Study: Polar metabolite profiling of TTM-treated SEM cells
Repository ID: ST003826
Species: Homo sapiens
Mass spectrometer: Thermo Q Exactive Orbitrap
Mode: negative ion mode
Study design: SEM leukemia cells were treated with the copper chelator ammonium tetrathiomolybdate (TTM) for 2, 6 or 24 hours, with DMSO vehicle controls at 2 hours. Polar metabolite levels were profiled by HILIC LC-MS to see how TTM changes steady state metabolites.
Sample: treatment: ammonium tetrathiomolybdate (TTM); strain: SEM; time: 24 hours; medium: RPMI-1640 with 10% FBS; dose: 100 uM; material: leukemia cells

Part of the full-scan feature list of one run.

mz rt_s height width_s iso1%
239.003 983 7.6e5 6 -
293.051 983 7.3e5 5 -
287.953 983 6.8e5 6 -
209.976 983 6.8e5 6 -
316.981 983 6.7e5 5 -
123.902 983 6.2e5 23 -
221.030 983 6.1e5 6 -
201.004 983 5.7e5 5 -
270.938 983 5.3e5 10 -
116.983 983 5.2e5 5 -
502.022 983 5.1e5 5 -
263.021 983 4.9e5 5 -
247.045 983 4.5e5 7 -
366.927 983 4.5e5 11 -
334.991 983 4.1e5 6 -
231.014 983 3.9e5 5 -
175.024 983 3.7e5 5 -
321.001 983 3.6e5 6 -
105.936 983 3.4e5 256 -
170.993 983 3.4e5 5 -
273.025 983 3.2e5 5 -
275.040 983 3.1e5 4 -
173.009 983 2.9e5 5 -
125.900 983 2.8e5 5 -
152.989 983 2.7e5 7 -
319.030 983 2.6e5 4 -
263.040 983 2.5e5 4 -
303.035 983 2.5e5 7 -
290.946 983 2.4e5 7 -
291.035 983 2.4e5 5 -
308.981 983 2.4e5 6 -
187.025 983 2.3e5 4 -
262.953 983 2.3e5 7 -
269.013 983 2.2e5 18 -
159.030 983 2.2e5 5 -
205.035 983 2.1e5 7 -
238.007 983 2.1e5 6 -
201.040 983 2.0e5 7 -
74.025 983 1.9e5 25 -
143.915 983 1.9e5 23 -
193.035 983 1.9e5 5 -
179.056 983 1.9e5 7 -
259.984 984 3.0e5 6 -
106.041 987 4.9e5 7 -
298.913 989 2.3e5 211 -
121.029 990 1.1e6 68 -
268.009 991 9.8e5 18 -
313.930 993 1.0e6 91 -
83.025 994 2.2e5 14 -
310.901 1000 3.2e5 98 -
288.949 1005 1.7e6 5 -
210.972 1005 1.4e6 5 -
257.981 1005 1.1e6 7 -
217.035 1005 9.0e5 5 -
136.033 1005 6.6e5 5 -
106.041 1005 6.4e5 10 -
293.051 1005 4.7e5 5 -
313.021 1005 4.3e5 5 -
287.953 1005 4.3e5 5 -
270.938 1005 4.1e5 5 -
109.040 1005 4.0e5 5 -
259.984 1005 3.6e5 5 -
209.976 1005 3.5e5 6 -
239.003 1005 3.4e5 5 -
316.980 1005 3.0e5 5 -
83.025 1005 2.8e5 5 -
321.000 1005 2.7e5 5 -
334.991 1005 2.4e5 7 -
247.045 1005 2.3e5 8 -
366.927 1005 2.2e5 5 -
308.995 1005 1.9e5 16 -
364.990 1014 3.5e6 5 14
210.972 1014 5.5e5 6 -
217.035 1014 3.1e5 5 -
292.891 1017 2.9e5 102 -
257.981 1023 2.9e5 6 -
155.947 1025 2.4e5 123 -
106.041 1026 5.2e5 7 -
328.925 1039 3.3e5 202 -
350.975 1041 6.1e5 80 17
106.041 1044 4.3e5 13 -
483.897 1047 2.9e5 60 -
116.928 1048 1.3e6 59 -
252.998 1048 2.7e5 18 -
396.970 1048 2.3e5 12 -
109.040 1051 3.1e5 13 -
83.025 1051 2.6e5 7 -
250.947 1051 1.9e5 187 -
364.990 1055 1.4e6 6 18
153.997 1056 2.6e6 22 -
257.981 1056 2.2e5 5 -
154.947 1057 2.1e6 107 -
166.054 1061 1.0e6 362 -
173.957 1061 8.7e5 107 14
96.977 1061 5.0e5 10 -
232.924 1062 1.3e6 107 -
239.140 1062 2.9e5 347 -
188.020 1062 2.4e5 113 -
194.939 1062 2.2e5 212 -
106.041 1065 4.6e5 5 -
156.943 1065 1.9e5 123 -
237.124 1067 7.3e5 351 -
174.954 1067 5.6e5 107 -
268.993 1067 3.2e5 20 11
281.150 1067 2.7e5 265 -
251.015 1068 6.2e5 106 -
233.924 1068 2.2e5 143 -
106.041 1069 2.9e5 5 -
83.025 1069 1.9e5 5 -
166.054 1075 1.0e6 27 -
321.000 1075 2.0e5 5 -
121.029 1079 1.1e6 25 -
94.993 1083 2.3e5 138 -
204.913 1086 2.3e5 52 -
106.041 1088 3.0e5 14 -
364.990 1089 1.3e6 5 -
244.905 1089 2.7e5 32 -
127.999 1090 3.2e5 120 -
146.966 1091 5.4e5 11 -
350.870 1091 2.2e5 12 -
416.841 1091 2.1e5 10 -
80.012 1092 7.4e5 6 -
169.098 1094 2.0e5 304 -
364.990 1095 2.0e6 5 16
154.942 1097 2.7e5 37 -
169.007 1098 2.2e5 235 -
140.978 1099 3.4e6 5 -
123.902 1099 5.6e5 20 -
125.900 1101 2.0e5 7 -
188.929 1103 1.9e5 7 -
156.954 1103 1.9e5 6 -
122.962 1105 3.7e5 10 -
100.982 1105 2.8e5 9 -
162.954 1106 1.1e6 16 -
124.971 1106 5.0e5 29 -
82.974 1106 3.4e5 10 -
944.023 1106 2.4e5 20 -
162.951 1107 4.6e5 32 -
278.927 1107 2.8e5 23 -
107.934 1107 2.0e5 29 -
895.369 1109 5.1e5 23 -
767.416 1109 3.3e5 26 -
138.015 1109 2.9e5 20 -
411.883 1109 2.5e5 24 -
898.707 1109 2.5e5 10 -
246.897 1109 2.0e5 30 -
416.841 1109 1.9e5 10 -
162.948 1109 1.9e5 11 -
163.963 1110 1.8e6 29 -
270.928 1110 7.5e5 23 -
156.955 1110 4.8e5 20 -
666.280 1110 4.4e5 20 96
789.405 1110 4.3e5 7 -
356.903 1110 4.3e5 22 -
188.929 1110 3.7e5 10 -
759.762 1110 3.3e5 17 -
345.911 1110 2.5e5 14 -
222.926 1110 1.9e5 9 -
335.899 1111 3.2e6 26 -
665.779 1111 3.2e6 21 14
309.950 1111 2.7e6 26 7
237.932 1111 2.6e6 28 -
295.906 1111 2.5e6 26 -
187.955 1111 1.7e6 28 -
402.871 1111 1.6e6 23 -
348.887 1111 1.4e6 18 -
908.709 1111 1.3e6 22 -
791.741 1111 1.2e6 21 -
227.947 1111 1.2e6 28 -
162.967 1111 1.1e6 26 -
442.864 1111 1.1e6 22 -
228.943 1111 9.3e5 28 -
654.788 1111 6.5e5 18 -
465.855 1111 6.5e5 18 -
574.819 1111 6.2e5 10 -
82.975 1111 5.9e5 18 -
560.316 1111 5.5e5 9 109
508.833 1111 5.3e5 11 -
243.978 1111 5.2e5 25 -
334.917 1111 5.1e5 9 -
522.862 1111 5.1e5 23 -
739.259 1111 4.8e5 14 -
970.683 1111 4.6e5 15 -
873.380 1111 4.5e5 35 -
228.916 1111 4.0e5 26 -
124.983 1111 3.8e5 26 -
580.812 1111 3.7e5 10 -
122.971 1111 3.6e5 24 -
131.968 1111 3.0e5 24 -
91.637 1111 2.7e5 22 -
858.721 1111 2.5e5 10 -
297.922 1111 2.4e5 16 -
228.956 1111 2.2e5 13 -
242.945 1111 2.2e5 9 -
652.789 1112 2.9e6 21 -
632.793 1112 2.5e6 22 14
293.919 1112 1.8e6 25 -
359.891 1112 1.4e6 21 -
449.860 1112 1.4e6 21 -
211.952 1112 1.4e6 29 -
